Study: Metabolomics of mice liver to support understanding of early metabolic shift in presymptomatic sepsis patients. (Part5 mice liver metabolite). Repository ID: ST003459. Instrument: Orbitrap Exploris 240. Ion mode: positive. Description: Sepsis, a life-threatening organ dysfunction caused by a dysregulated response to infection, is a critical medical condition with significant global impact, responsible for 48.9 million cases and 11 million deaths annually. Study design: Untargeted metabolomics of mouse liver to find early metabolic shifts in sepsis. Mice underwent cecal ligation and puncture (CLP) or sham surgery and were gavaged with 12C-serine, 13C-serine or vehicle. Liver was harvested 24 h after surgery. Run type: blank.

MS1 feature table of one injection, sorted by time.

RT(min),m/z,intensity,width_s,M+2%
10.44,716.437,6.5e4,22,-
10.44,528.767,6.3e4,10,-
10.44,96.044,5.8e4,6,-
10.45,73.969,8.0e4,5,-
10.45,434.852,6.8e4,18,-
10.45,67.054,6.7e4,4,-
10.46,444.299,3.2e5,5,-
10.46,449.254,2.9e5,5,-
10.46,487.210,1.9e5,5,-
10.46,347.316,1.7e5,5,-
10.46,441.330,1.6e5,9,-
10.46,315.134,7.4e4,26,-
10.46,369.384,7.3e4,7,-
10.46,136.990,7.1e4,20,-
10.47,371.101,2.3e5,5,-
10.47,291.195,7.2e4,5,-
10.47,152.969,7.1e4,16,-
10.47,144.983,6.1e4,7,-
10.47,206.988,5.5e4,3,-
10.48,526.432,8.5e4,6,-
10.48,691.352,7.0e4,6,-
10.48,199.133,7.0e4,12,-
10.48,185.154,5.8e4,3,-
10.48,347.125,5.7e4,8,-
10.48,244.227,5.7e4,17,-
10.49,776.573,1.1e5,16,-
10.49,70.073,8.7e4,27,-
10.50,354.270,8.6e4,29,-
10.50,397.272,6.7e4,8,-
10.50,193.159,6.5e4,7,-
10.51,732.547,2.3e5,5,-
10.51,415.211,9.5e4,25,-
10.51,193.122,8.6e4,33,-
10.51,675.419,8.4e4,4,-
10.51,207.159,7.6e4,6,-
10.51,615.454,6.3e4,3,-
10.52,314.269,1.8e5,5,-
10.52,313.310,7.5e4,12,-
10.52,287.269,7.1e4,17,-
10.52,155.047,5.4e4,5,-
10.53,193.970,7.5e4,12,-
10.55,70.065,8.7e4,45,-
10.55,716.436,8.2e4,10,-
10.55,213.185,8.1e4,42,-
10.55,255.158,8.1e4,58,-
10.55,246.178,7.3e4,5,-
10.55,587.868,7.0e4,11,-
10.55,848.516,6.3e4,7,-
10.55,521.773,5.9e4,6,-
10.56,279.232,1.5e5,16,-
10.56,131.070,8.5e4,12,-
10.56,350.947,8.5e4,70,-
10.56,193.143,8.0e4,28,-
10.56,337.932,7.6e4,13,-
10.56,365.303,6.5e4,5,-
10.57,505.390,1.4e5,20,-
10.57,649.303,7.8e4,13,-
10.57,600.697,7.3e4,9,-
10.57,243.195,6.7e4,16,-
10.57,261.221,6.4e4,3,-
10.57,141.001,6.1e4,5,-
10.57,177.956,6.0e4,5,-
10.58,87.084,1.9e5,9,-
10.58,183.174,8.0e4,31,-
10.58,197.117,7.7e4,17,-
10.58,313.177,5.6e4,5,-
10.59,515.263,3.3e5,5,-
10.59,493.281,3.0e5,5,-
10.59,531.236,1.2e5,4,-
10.59,391.342,1.1e5,4,-
10.59,315.134,7.5e4,14,-
10.59,601.374,6.8e4,15,-
10.59,532.710,6.7e4,3,-
10.59,258.243,6.6e4,3,-
10.59,168.102,6.5e4,9,-
10.59,670.233,6.2e4,10,-
10.60,250.086,2.7e5,5,-
10.60,362.212,1.7e5,5,-
10.60,564.359,9.4e4,19,-
10.60,469.296,9.2e4,7,-
10.60,174.962,8.1e4,6,-
10.60,438.342,7.5e4,3,-
10.60,307.261,7.2e4,5,-
10.60,313.310,6.9e4,5,-
10.61,379.238,4.2e5,5,-
10.61,241.216,2.2e5,6,-
10.61,384.194,1.1e5,3,-
10.61,457.400,8.8e4,3,-
10.61,579.362,8.1e4,17,-
10.61,67.054,6.9e4,5,-
10.62,254.248,1.0e5,3,-
10.62,237.221,8.4e4,13,-
10.62,213.160,7.5e4,45,-
10.62,399.347,7.3e4,14,-
10.62,402.358,7.2e4,13,-
10.62,114.055,6.8e4,10,-
10.62,163.075,6.5e4,19,-
10.62,223.206,5.7e4,4,-
10.63,188.128,3.1e5,5,-
10.63,173.117,2.5e5,7,-
